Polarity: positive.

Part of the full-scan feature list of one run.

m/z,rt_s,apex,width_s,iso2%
138.982,799,1.2e1,4,-
137.967,799,1.4e1,7,-
115.966,800,3.9e1,9,-
243.890,800,3.7e1,5,-
417.244,800,2.2e1,6,-
115.969,800,3.5e1,10,-
145.961,800,2.2e1,8,-
140.954,800,1.1e1,3,-
491.178,800,1.1e1,4,-
102.091,800,9.5e0,4,-
141.960,801,3.2e1,7,-
117.962,801,1.8e1,4,-
163.990,801,1.0e1,4,-
113.967,801,2.8e1,14,-
424.380,802,1.2e1,3,-
156.988,802,1.2e1,3,-
165.991,803,1.6e1,5,-
340.368,803,1.3e1,4,-
101.012,803,1.1e1,8,-
245.884,804,1.7e1,5,-
111.524,804,5.0e1,10,-
184.986,804,4.8e1,5,-
142.994,804,1.8e1,10,-
143.964,805,6.2e1,24,-
422.382,805,8.1e0,3,-
140.999,805,3.4e1,19,-
161.972,806,8.1e0,4,-
241.893,806,2.6e1,4,-
117.965,806,1.4e1,7,-
144.984,806,1.0e1,8,-
145.956,808,2.1e1,7,-
313.921,808,8.1e0,4,-
101.507,808,1.3e1,3,-
102.093,808,8.1e0,3,-
110.018,809,3.1e1,6,-
115.969,809,2.6e1,6,-
443.334,809,1.4e1,9,-
270.103,810,3.1e1,6,-
410.374,810,8.1e0,4,-
302.988,811,3.9e1,7,-
101.511,811,1.0e1,5,-
186.983,811,3.6e1,4,-
115.965,811,2.7e1,5,-
640.126,811,1.1e1,5,-
245.885,812,1.7e1,4,-
114.014,812,9.1e0,6,-
101.967,812,8.3e0,5,-
270.099,812,3.8e1,7,-
313.263,812,1.6e1,5,-
167.992,812,8.6e0,6,-
184.989,813,6.2e1,12,-
243.889,813,4.0e1,4,-
965.578,813,1.3e1,6,-
438.399,813,1.0e1,4,-
143.963,813,5.5e1,18,-
505.260,813,4.5e1,10,-
304.981,813,1.3e1,8,-
290.613,814,2.1e1,12,-
100.017,814,1.6e1,5,-
313.915,814,1.3e1,5,-
137.971,814,1.2e1,4,-
144.987,814,1.1e1,6,-
128.950,814,1.0e1,2,-
100.959,814,8.1e0,7,-
115.969,815,3.3e1,16,-
182.967,815,3.1e1,5,-
110.021,815,2.6e1,21,-
540.199,815,2.5e1,8,-
241.889,815,2.5e1,7,-
337.286,816,3.0e1,4,-
117.965,816,1.5e1,4,-
491.281,816,1.1e1,6,-
541.190,816,2.9e1,7,-
114.014,817,1.2e1,4,-
284.908,817,1.5e1,5,-
526.438,817,1.1e1,5,-
542.207,817,1.0e1,8,-
578.531,818,8.1e0,4,-
466.282,818,2.8e1,3,-
417.247,818,1.4e1,4,-
158.964,819,2.9e1,12,-
156.996,819,1.5e1,2,-
125.973,819,1.3e1,6,-
141.960,819,3.0e1,6,-
223.993,819,2.0e1,6,-
137.970,819,1.4e1,3,-
521.239,819,1.0e1,3,-
468.403,819,8.1e0,6,-
380.341,819,8.1e0,4,-
443.350,820,1.2e1,3,-
100.959,820,9.2e0,3,-
140.996,820,4.5e1,10,-
417.247,820,1.4e1,4,-
145.961,821,2.2e1,11,-
291.618,821,1.2e1,4,-
839.578,821,1.1e1,6,-
102.127,821,9.4e0,5,-
182.974,821,3.2e1,4,-
790.597,821,1.3e1,5,-
114.017,821,1.3e1,6,-
